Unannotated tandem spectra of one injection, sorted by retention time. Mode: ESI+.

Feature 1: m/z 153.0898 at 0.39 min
153.090 4
126.042 11
111.080 5
110.071 100
94.052 7

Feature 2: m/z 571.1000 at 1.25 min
539.072 6
521.069 7
409.108 7
396.817 6
350.076 6
330.060 13
312.050 100
294.040 7
255.029 12
219.029 7
211.040 8
209.875 6
201.018 11
152.062 6
129.065 5
119.943 5
85.029 5

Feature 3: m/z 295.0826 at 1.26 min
295.078 100
197.092 7
137.071 18
86.096 29

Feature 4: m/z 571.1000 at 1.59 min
330.060 28
312.050 100
286.072 6
268.061 6
255.029 21
237.018 4
222.056 10
219.030 15
211.040 14
201.019 15
199.039 4

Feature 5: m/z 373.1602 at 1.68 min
182.045 19
166.050 54
164.034 74
148.048 20
148.038 100
147.044 29
120.044 7
86.097 5

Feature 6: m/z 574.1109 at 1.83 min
574.116 14
514.086 18
472.076 51
454.066 67
396.061 15
347.095 73
312.039 16
307.034 13
294.028 25
289.023 14
282.028 18
279.039 50
270.029 17
261.028 35
254.033 8
247.012 8
237.028 87
219.018 100
201.007 19
189.007 14
177.007 10
170.996 12
161.013 11
158.997 10
146.997 5
143.002 8
128.986 10
116.986 15
110.975 7
98.975 21
84.960 9

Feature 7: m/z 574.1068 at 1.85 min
509.584 9
472.080 42
456.006 7
454.067 50
396.062 24
347.094 13
307.032 11
305.138 6
294.028 24
288.036 5
279.039 39
276.802 6
261.029 29
254.034 8
237.029 74
219.018 100
201.007 25
189.007 7
170.997 7
158.997 8
143.002 9
116.986 12
110.975 8
98.976 14

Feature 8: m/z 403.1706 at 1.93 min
196.060 33
178.049 100
177.055 20
150.055 10
146.032 8
145.028 8

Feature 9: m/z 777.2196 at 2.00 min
242.066 20
224.055 94
212.055 36
196.060 58
194.045 100
181.037 12
166.050 88
153.054 5
138.055 4
137.047 5
123.044 5
110.060 5

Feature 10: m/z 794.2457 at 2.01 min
242.066 54
224.055 100
212.055 12
196.060 61
194.045 18
181.037 10
166.050 16
153.054 4

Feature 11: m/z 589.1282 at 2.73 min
589.131 17
424.084 30
396.090 29
378.080 57
259.042 33
231.047 26
213.037 100
204.072 4
195.945 4
188.032 6
169.047 8

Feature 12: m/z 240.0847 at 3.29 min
240.084 23
172.097 100
158.082 34
87.044 75

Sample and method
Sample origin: Zea mays
Instrument: Q-Exactive
Preparation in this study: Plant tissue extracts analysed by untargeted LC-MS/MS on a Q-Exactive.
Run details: material: sprout; treatment: uninoculated control; time: time point T3
Project: Corn Time Laps II
MassIVE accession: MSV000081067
